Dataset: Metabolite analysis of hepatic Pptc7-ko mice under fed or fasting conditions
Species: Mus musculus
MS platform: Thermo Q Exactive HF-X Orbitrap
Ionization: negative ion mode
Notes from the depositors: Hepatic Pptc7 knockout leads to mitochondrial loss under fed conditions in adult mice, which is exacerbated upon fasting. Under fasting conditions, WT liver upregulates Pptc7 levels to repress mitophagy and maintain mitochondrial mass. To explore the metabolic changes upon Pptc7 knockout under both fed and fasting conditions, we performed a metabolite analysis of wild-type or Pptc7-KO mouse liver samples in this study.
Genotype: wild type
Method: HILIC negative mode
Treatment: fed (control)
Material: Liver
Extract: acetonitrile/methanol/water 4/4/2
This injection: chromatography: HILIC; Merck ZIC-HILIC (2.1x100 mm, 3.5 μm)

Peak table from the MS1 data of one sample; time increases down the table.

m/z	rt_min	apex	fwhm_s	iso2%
116.0243	0.03	1.2e6	3	-
94.9796	0.08	3.0e6	31	-
134.0462	0.08	1.8e6	28	-
136.9903	0.08	1.0e6	10	-
152.0013	0.08	5.3e5	6	-
124.0006	0.09	2.7e6	30	-
156.0004	0.09	2.2e6	30	-
140.9076	0.09	6.3e5	7	-
146.8497	0.09	6.1e5	7	-
154.8759	0.09	5.0e5	3	-
116.0244	0.10	1.3e6	9	-
137.9856	0.11	7.9e5	31	-
119.9459	0.14	1.1e6	6	-
85.0033	0.15	1.9e6	32	-
223.0195	0.17	2.7e6	26	-
316.9236	0.17	7.2e5	25	-
128.0343	0.18	7.7e5	32	-
142.0193	0.19	2.6e6	30	-
116.9334	0.19	8.7e5	31	-
116.9714	0.19	8.0e5	25	-
156.9976	0.22	1.6e6	29	-
157.0050	0.22	6.6e5	30	-
116.0244	0.30	1.3e6	8	-
136.9903	0.30	1.2e6	21	-
91.0291	0.31	8.0e5	5	-
276.9426	0.33	4.7e5	25	-
231.9431	0.34	5.8e5	25	-
384.1814	0.35	1.9e6	3	-
401.1715	0.35	1.4e6	2	-
93.0084	0.35	1.2e6	15	-
370.2021	0.35	1.1e6	2	-
248.9729	0.36	1.2e6	25	-
504.2753	0.36	9.3e5	3	-
486.1912	0.36	8.5e5	2	-
141.1235	0.36	4.8e5	4	-
147.0794	0.36	4.8e5	3	-
116.0244	0.37	1.3e6	11	-
143.0202	0.37	5.6e5	29	-
441.2028	0.37	4.7e5	2	-
244.9078	0.38	2.5e6	3	-
246.9049	0.38	2.3e6	3	-
353.1425	0.38	1.6e6	4	-
248.9020	0.38	6.4e5	3	-
453.2676	0.38	5.6e5	2	-
481.0344	0.38	5.5e5	2	-
339.1633	0.39	1.0e6	2	-
417.0223	0.39	4.8e5	2	-
315.9268	0.40	1.1e6	25	-
328.0712	0.41	2.5e6	3	-
423.0538	0.41	1.8e6	2	-
221.0850	0.41	8.9e5	4	-
146.9075	0.41	6.8e5	28	-
551.3050	0.42	2.3e6	2	-
367.2307	0.42	1.9e6	4	-
312.0765	0.42	1.7e6	2	-
188.1106	0.42	1.1e6	2	-
96.9584	0.42	7.0e5	2	-
375.1817	0.43	4.0e6	2	-
378.1561	0.43	3.6e6	2	-
409.2623	0.43	2.8e6	2	-
229.0536	0.43	2.8e6	2	-
279.1630	0.43	2.6e6	2	-
464.6524	0.43	2.5e6	2	-
535.2733	0.43	6.0e5	2	-
96.9590	0.44	4.1e6	2	-
479.2829	0.44	3.3e6	4	-
553.2851	0.44	1.6e6	3	-
435.2039	0.44	1.3e6	2	-
365.0331	0.44	1.1e6	2	-
523.2729	0.44	9.1e5	8	-
79.9560	0.44	9.0e5	9	-
437.2577	0.45	1.4e6	2	-
565.2833	0.45	1.4e6	3	-
243.8992	0.45	5.6e5	3	-
553.3193	0.46	3.3e6	3	-
424.1774	0.46	3.1e6	3	-
244.8969	0.46	2.5e6	4	-
464.2694	0.46	2.2e6	5	-
312.0940	0.46	1.5e6	4	-
275.0055	0.46	9.1e5	3	-
493.2995	0.46	8.9e5	3	-
437.1766	0.46	8.8e5	2	-
217.8777	0.46	8.6e5	3	-
134.8937	0.46	7.5e5	3	-
197.0199	0.46	7.3e5	2	-
134.8641	0.46	6.8e5	3	-
96.0080	0.46	5.5e5	27	-
493.1531	0.46	4.1e6	3	-
393.1717	0.46	3.8e6	2	-
521.2652	0.46	3.7e6	3	-
588.4301	0.46	3.2e6	2	-
325.5587	0.46	3.0e6	2	-
466.2843	0.46	3.0e6	3	-
446.2577	0.46	2.1e6	3	-
327.1634	0.46	1.7e6	6	-
495.3142	0.46	1.4e6	4	-
132.8669	0.46	1.3e6	3	-
493.2622	0.46	1.2e6	5	-
504.2745	0.46	1.1e6	3	-
507.3139	0.46	9.7e5	4	-
166.0171	0.46	9.0e5	31	-
91.0291	0.46	7.9e5	9	-
249.1493	0.47	4.3e6	2	-
353.1797	0.47	4.2e6	2	-
165.0400	0.47	3.8e6	3	-
313.0777	0.47	3.3e6	4	-
506.2908	0.47	3.0e6	2	-
495.2780	0.47	2.2e6	3	-
403.1433	0.47	2.1e6	2	-
162.9815	0.47	2.0e6	32	-
209.9483	0.47	1.5e6	4	-
287.9940	0.47	1.2e6	7	-
473.3051	0.47	9.8e5	2	-
489.2774	0.47	8.9e5	4	-
509.2573	0.47	6.7e5	6	-
490.2965	0.47	6.7e5	2	-
114.9332	0.47	6.2e5	5	-
388.1550	0.48	4.2e6	4	-
358.1684	0.48	3.3e6	2	-
374.7230	0.48	3.3e6	3	-
420.2492	0.48	2.6e6	4	-
253.0890	0.48	2.6e6	2	-
395.2425	0.48	2.5e6	2	-
309.1532	0.48	2.4e6	2	-
497.3296	0.48	2.3e6	2	-
281.1424	0.48	2.1e6	2	-
291.1994	0.48	1.2e6	2	-
332.8833	0.48	1.2e6	2	-
509.3300	0.48	1.1e6	4	-
91.0210	0.48	9.4e5	2	-
111.0190	0.48	5.4e5	30	-
223.0278	0.49	4.2e6	4	-
303.1998	0.49	4.0e6	2	-
419.2111	0.49	3.6e6	3	-
358.2123	0.49	3.5e6	2	-
370.8687	0.49	2.8e6	3	-
84.9501	0.49	2.7e6	33	-
221.1540	0.49	2.5e6	2	-
377.0690	0.49	2.4e6	3	-
289.1782	0.49	2.0e6	3	-
114.9352	0.49	1.9e6	34	-
543.2954	0.49	1.8e6	2	-
123.9011	0.49	1.6e6	15	-
336.9098	0.49	1.5e6	3	-
167.1432	0.49	1.3e6	3	-
483.3146	0.49	1.1e6	4	-
268.0647	0.50	4.3e6	3	-
173.9566	0.50	3.7e6	3	-
135.9700	0.50	2.3e6	34	-
174.9539	0.50	2.2e6	3	-
511.2736	0.50	1.4e6	8	-
277.1467	0.50	1.3e6	3	-
272.0572	0.50	1.3e6	3	-
183.0041	0.50	9.6e5	4	-
117.9276	0.50	9.5e5	8	-
341.1789	0.51	4.3e6	3	-
372.2754	0.51	4.1e6	2	-
365.2463	0.51	3.0e6	2	-
153.0184	0.51	2.9e6	4	-
187.0063	0.51	2.3e6	3	-
129.0547	0.51	1.9e6	2	-
456.2786	0.51	1.6e6	2	-
431.0051	0.51	1.5e6	2	-
428.3377	0.51	1.5e6	2	-
442.2264	0.51	1.2e6	2	-
163.0755	0.51	1.1e6	3	-
824.4020	0.52	4.1e6	2	-
236.1084	0.52	3.5e6	3	-
228.0000	0.52	2.8e6	4	-
297.2797	0.52	2.2e6	3	-
414.2318	0.52	1.9e6	3	-
300.8784	0.52	1.9e6	2	-
303.5703	0.52	1.8e6	2	-
810.3863	0.52	1.6e6	2	-
412.2525	0.52	1.6e6	3	-
431.3131	0.52	1.4e6	3	-
125.8989	0.52	5.8e5	4	-
314.9722	0.52	3.8e6	2	-
384.2215	0.52	3.2e6	3	-
458.2367	0.52	2.8e6	2	-
422.2000	0.52	2.1e6	2	-
476.1916	0.52	1.7e6	2	-
203.0013	0.52	9.9e5	4	-
445.2924	0.52	8.3e5	2	-
294.1378	0.53	4.2e6	3	-
325.2748	0.53	4.1e6	2	-
358.2051	0.53	4.0e6	2	-
254.9688	0.53	4.0e6	3	-
354.1740	0.53	3.9e6	2	-
513.2886	0.53	3.3e6	4	-
172.9905	0.53	3.2e6	4	-
420.1849	0.53	3.0e6	3	-
654.4856	0.53	2.9e6	3	-
447.3078	0.53	2.7e6	3	-
361.2362	0.53	2.7e6	2	-
222.0926	0.53	2.3e6	2	-
524.3043	0.53	2.1e6	3	-
328.1586	0.53	1.6e6	3	-
239.2012	0.53	1.4e6	2	-
315.1964	0.54	4.2e6	2	-
112.6899	0.54	2.8e6	3	-
319.2275	0.54	2.2e6	3	-
508.3101	0.54	1.2e6	2	-
295.2274	0.55	4.2e6	2	-
299.2587	0.55	3.9e6	3	-
152.9770	0.55	3.6e6	4	-
269.2119	0.55	3.1e6	3	-
405.2287	0.55	3.1e6	4	-
363.0180	0.55	2.9e6	3	-
340.1586	0.55	1.6e6	2	-
370.1686	0.56	4.0e6	2	-
290.1432	0.56	3.5e6	2	-
100.9451	0.56	3.1e6	3	-
656.8855	0.56	2.7e6	3	-
213.9632	0.56	2.5e6	3	-
113.6015	0.56	1.4e6	3	-
450.2316	0.57	2.6e6	3	-
529.2837	0.57	2.2e6	3	-
360.1848	0.57	9.2e5	2	-
271.2276	0.58	4.2e6	3	-
171.1018	0.58	3.0e6	4	-
274.2024	0.58	3.0e6	2	-
236.1050	0.58	2.4e6	2	-
621.4003	0.58	2.3e6	2	-
836.5356	0.58	2.2e6	2	-
375.2746	0.58	2.0e6	2	-
782.4984	0.58	1.9e6	2	-
335.2220	0.58	9.9e5	3	-
244.1373	0.59	4.3e6	2	-
433.1537	0.59	3.6e6	2	-
357.2216	0.59	3.0e6	2	-
324.1786	0.59	9.3e5	3	-
343.2055	0.59	8.0e5	2	-
722.5128	0.59	7.8e5	2	-
678.2904	0.59	7.4e5	5	-
365.2329	0.59	6.1e5	7	-
411.1930	0.59	2.1e6	4	-
392.1861	0.59	2.0e6	2	-
315.1742	0.59	1.4e6	5	-
443.1830	0.59	1.3e6	3	-
135.0441	0.59	1.3e6	2	-
351.1721	0.60	8.4e5	3	-
568.2674	0.60	6.8e5	2	-
186.1128	0.60	5.6e5	3	-
217.0024	0.61	1.9e6	5	-
73.0284	0.61	1.7e6	7	-
201.0248	0.61	1.5e6	4	-
489.2408	0.61	1.3e6	5	-
539.1744	0.61	1.3e6	3	-
201.9176	0.61	1.0e6	4	-
166.9929	0.61	9.5e5	4	-
235.9732	0.61	9.5e5	5	-
276.9913	0.61	9.2e5	5	-
330.9633	0.61	6.2e5	8	-
203.9157	0.61	5.1e5	3	-
391.1152	0.61	4.8e5	2	-
113.0612	0.62	3.8e6	3	-
124.0006	0.62	3.2e6	5	-
101.0010	0.62	1.7e6	8	-
127.0002	0.62	1.0e6	5	-
250.9642	0.62	5.1e5	4	-
223.0194	0.63	4.2e6	5	-
103.9756	0.63	1.2e6	8	-
88.0393	0.63	8.2e5	7	-
101.9797	0.63	5.0e5	4	-
148.9056	0.63	4.8e5	4	-
305.0227	0.64	1.9e6	5	-
844.5109	0.64	1.9e6	5	-
337.2358	0.64	1.8e6	4	-
360.1297	0.64	1.5e6	8	-
286.9506	0.64	1.0e6	5	-
358.9458	0.64	8.8e5	3	-
418.9126	0.64	8.6e5	4	-
116.9714	0.64	7.8e5	5	-
387.0258	0.64	7.5e5	4	-
108.9951	0.64	5.4e5	6	-
886.5537	0.65	4.3e6	4	-
169.0165	0.65	3.9e6	5	-
333.1107	0.65	3.5e6	4	34
113.0635	0.65	3.5e6	4	-
857.5184	0.65	3.2e6	4	-
714.5083	0.65	2.6e6	7	18
235.9532	0.65	2.5e6	9	-
742.5394	0.65	1.3e6	7	-
883.5333	0.65	1.1e6	5	-
599.3204	0.65	1.1e6	5	-
186.9728	0.65	1.1e6	6	-
314.0352	0.65	9.2e5	4	-
109.0285	0.65	8.9e5	4	-
848.5423	0.65	8.5e5	5	-
351.2202	0.65	7.8e5	13	-
210.9312	0.65	7.7e5	2	-
140.9850	0.65	6.6e5	6	-
712.4925	0.65	6.2e5	6	-
888.5640	0.65	5.9e5	4	-
350.0052	0.65	5.5e5	3	-
595.2890	0.65	5.1e5	6	-
313.9307	0.66	8.1e5	5	-
101.9328	0.66	6.5e5	10	-
430.8350	0.66	5.4e5	15	-
82.9531	0.66	3.8e6	4	-
246.9400	0.67	1.3e6	6	-
113.2795	0.67	1.2e6	4	-
114.9349	0.67	1.2e6	2	-
273.9847	0.68	3.6e6	4	8
112.6902	0.68	2.0e6	3	-
437.2402	0.68	1.2e6	9	-
112.6270	0.68	7.5e5	5	-
210.9620	0.68	6.5e5	8	-
402.2321	0.68	5.3e5	4	-
172.9399	0.69	6.8e5	4	-
364.9969	0.70	1.4e6	3	-
115.9195	0.70	9.0e5	10	-
131.9433	0.70	6.6e5	9	-
112.4316	0.70	5.4e5	3	-
213.9367	0.70	4.9e5	5	-
113.5423	0.70	4.8e5	5	-
213.9632	0.71	3.5e6	4	11
627.4996	0.71	2.5e6	3	-
400.2158	0.71	9.5e5	4	-
239.1263	0.71	6.5e5	3	-
295.2277	0.71	6.3e5	5	-
363.0178	0.71	6.2e5	3	-
723.4830	0.71	5.7e5	5	-
135.9699	0.72	2.5e6	4	-
134.8936	0.72	7.8e5	6	-
113.0611	0.73	4.1e6	2	-
321.0435	0.73	3.6e6	3	-
374.2005	0.73	1.3e6	4	-
271.2278	0.73	9.7e5	5	-
271.2064	0.73	8.0e5	3	-
143.1068	0.73	6.9e5	4	-
344.1533	0.73	5.6e5	6	-
212.0051	0.73	5.4e5	4	-
101.9219	0.73	5.3e5	2	-
102.9225	0.73	5.1e5	2	-
105.9191	0.73	3.1e6	3	-
372.1847	0.73	1.6e6	4	-
103.9199	0.73	1.5e6	3	-
202.0537	0.73	1.4e6	4	-
173.9858	0.73	9.0e5	4	-
337.0386	0.73	6.9e5	4	-
572.8052	0.73	5.6e5	12	-
512.8383	0.73	5.2e5	17	-
107.9192	0.73	5.2e5	3	-
200.9890	0.73	5.1e5	4	-
315.1961	0.73	4.9e5	3	-
208.9578	0.74	8.7e5	4	-
736.5226	0.74	5.8e5	3	-
494.8278	0.75	6.0e5	18	-
129.0911	0.76	4.8e5	5	-
182.0451	0.77	2.2e6	6	-
85.0033	0.77	1.7e6	23	-
91.0291	0.77	8.7e5	40	-
156.9448	0.77	8.5e5	5	-
192.9805	0.77	7.1e5	10	-
115.0754	0.77	5.4e5	7	-
234.9212	0.78	3.2e6	18	-
253.0502	0.78	2.3e6	8	-
311.9014	0.78	2.1e6	16	-
312.8984	0.78	1.5e6	15	-
435.2020	0.78	1.4e6	3	-
392.8505	0.78	5.6e5	16	-
130.9562	0.78	5.5e5	14	-
232.9786	0.79	4.0e6	56	-
293.1757	0.79	3.1e6	3	-
173.9567	0.79	2.8e6	55	-
370.8684	0.79	2.3e6	12	21
171.1018	0.79	2.2e6	12	-
174.9539	0.79	1.9e6	51	-
208.9340	0.79	1.6e6	14	-
127.0139	0.79	1.6e6	3	-
499.3089	0.79	1.3e6	3	-
294.8879	0.79	1.1e6	17	-
494.2945	0.79	9.4e5	3	-
236.1048	0.79	9.1e5	3	-
221.1543	0.79	8.3e5	4	-
497.2919	0.79	7.4e5	3	-
262.1116	0.79	5.3e5	3	-
215.1647	0.79	5.0e5	4	-
471.1151	0.79	4.9e5	2	-
365.2669	0.79	4.7e5	17	-
293.8908	0.80	1.7e6	16	-
336.9094	0.80	1.3e6	12	-
426.1955	0.80	1.3e6	4	-
188.0379	0.80	1.1e6	5	-
287.9941	0.80	5.0e5	14	-
84.9501	0.81	2.9e6	7	-
414.8868	0.81	1.4e6	57	-
492.2786	0.81	6.5e5	8	-
155.9460	0.81	5.1e5	12	-
248.9386	0.82	1.1e6	3	-
476.2473	0.82	9.7e5	5	-
358.1693	0.82	4.7e5	5	-
270.2073	0.83	3.4e6	6	-
140.9076	0.83	8.0e5	10	-
474.2323	0.83	7.3e5	5	-
141.1230	0.83	5.0e5	14	-
238.9863	0.84	5.6e5	3	-
203.9966	0.85	1.5e6	5	-
